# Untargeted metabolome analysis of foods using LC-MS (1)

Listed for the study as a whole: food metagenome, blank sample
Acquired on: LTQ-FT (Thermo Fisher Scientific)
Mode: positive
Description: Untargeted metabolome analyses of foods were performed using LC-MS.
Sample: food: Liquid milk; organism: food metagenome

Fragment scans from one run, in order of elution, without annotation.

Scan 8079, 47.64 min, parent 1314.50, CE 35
480.4217: 80; 534.6332: 193
743.0239: 83; 918.5950: 97
1073.7815: 212; 1117.0095: 121
1176.5488: 112; 1194.3574: 170
1197.3290: 82; 1201.3140: 83
1234.5439: 315; 1239.1360: 119
1261.8829: 80; 1264.6726: 201
1286.9458: 129; 1294.8766: 999
1295.8794: 508; 1297.9404: 447

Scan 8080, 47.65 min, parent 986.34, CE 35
742.5978: 266; 754.3912: 128
792.4805: 212; 863.0370: 137
882.1530: 203; 941.2255: 384
942.2977: 190; 943.2825: 182
959.1615: 139; 960.3357: 188
963.1865: 153; 964.3453: 367
965.6345: 999; 966.5485: 357
967.9880: 433; 969.5244: 813
970.2766: 159; 971.0410: 143

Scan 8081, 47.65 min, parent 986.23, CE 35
725.1810: 181; 882.0179: 186
917.7551: 239; 928.7179: 255
937.4180: 177; 940.5488: 168
941.5885: 264; 942.3522: 193
949.2639: 180; 959.3171: 339
963.1924: 173; 964.3533: 331
965.6462: 717; 966.4380: 311
967.8501: 338; 969.0001: 312
969.7195: 999; 970.7471: 165

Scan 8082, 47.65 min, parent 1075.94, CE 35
512.2717: 251; 547.8107: 185
725.5198: 773; 754.0289: 204
831.6436: 283; 889.5210: 161
947.2671: 148; 977.6174: 173
1015.1436: 209; 1018.4622: 287
1035.7297: 154; 1036.6077: 999
1038.1753: 297; 1042.7753: 218
1051.9939: 341; 1056.0236: 760
1057.2483: 292; 1062.4302: 204

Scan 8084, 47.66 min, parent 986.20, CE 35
725.6527: 146; 742.5156: 141
743.4116: 140; 754.5442: 239
864.1982: 112; 864.9834: 100
867.8671: 215; 882.1868: 170
937.4197: 187; 939.9183: 143
941.3350: 231; 942.4952: 184
959.5695: 268; 965.3890: 628
966.5292: 116; 967.9817: 448
969.5492: 999; 970.5720: 136

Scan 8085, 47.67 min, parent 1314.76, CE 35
652.1062: 775; 660.5887: 472
786.2802: 677; 1074.6736: 841
1109.8354: 387; 1296.5422: 999
1297.7584: 685

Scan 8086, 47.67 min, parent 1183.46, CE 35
393.2081: 110; 496.4442: 125
515.1633: 117; 815.7764: 141
836.2188: 130; 864.7415: 168
1048.7643: 245; 1080.8119: 454
1099.9307: 133; 1127.9897: 190
1131.5676: 241; 1150.7491: 289
1152.2449: 234; 1153.1111: 130
1154.9749: 639; 1157.3099: 193
1158.9330: 999; 1164.5364: 127

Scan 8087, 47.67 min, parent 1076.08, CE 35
434.4889: 999; 554.2407: 226
759.4129: 721; 854.5525: 432
976.7351: 337; 978.0394: 246
987.7361: 213; 1048.3225: 444
1053.1252: 499; 1064.9299: 246

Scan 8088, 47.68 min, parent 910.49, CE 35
514.3453: 145; 595.4567: 169
604.7587: 452; 617.6119: 223
731.6812: 218; 760.0466: 356
770.0468: 999; 772.1844: 506
786.4077: 581; 818.2048: 533
868.8531: 319; 881.2114: 256
883.5254: 130; 884.4974: 648
891.2120: 242; 893.1141: 543
893.9343: 250; 899.7339: 186

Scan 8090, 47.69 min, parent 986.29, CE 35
653.6044: 146; 742.4558: 267
864.7040: 146; 881.9598: 204
900.5272: 180; 936.0448: 200
939.3718: 173; 941.6978: 159
943.1033: 160; 956.0947: 205
959.2219: 156; 960.2407: 168
963.1694: 154; 965.6248: 612
966.7732: 224; 967.6578: 197
969.1602: 999; 970.1846: 380

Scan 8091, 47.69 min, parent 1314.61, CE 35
513.3369: 441; 757.5939: 999
1075.6069: 486; 1287.0612: 813
1296.8156: 566

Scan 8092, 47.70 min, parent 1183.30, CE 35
576.1792: 210; 685.0067: 415
719.4227: 100; 795.6969: 264
864.7307: 177; 924.3304: 115
962.7220: 241; 1080.2996: 444
1100.9507: 999; 1113.4281: 254
1151.9382: 131; 1153.4824: 212
1156.2664: 138; 1159.6249: 326
1165.4050: 152
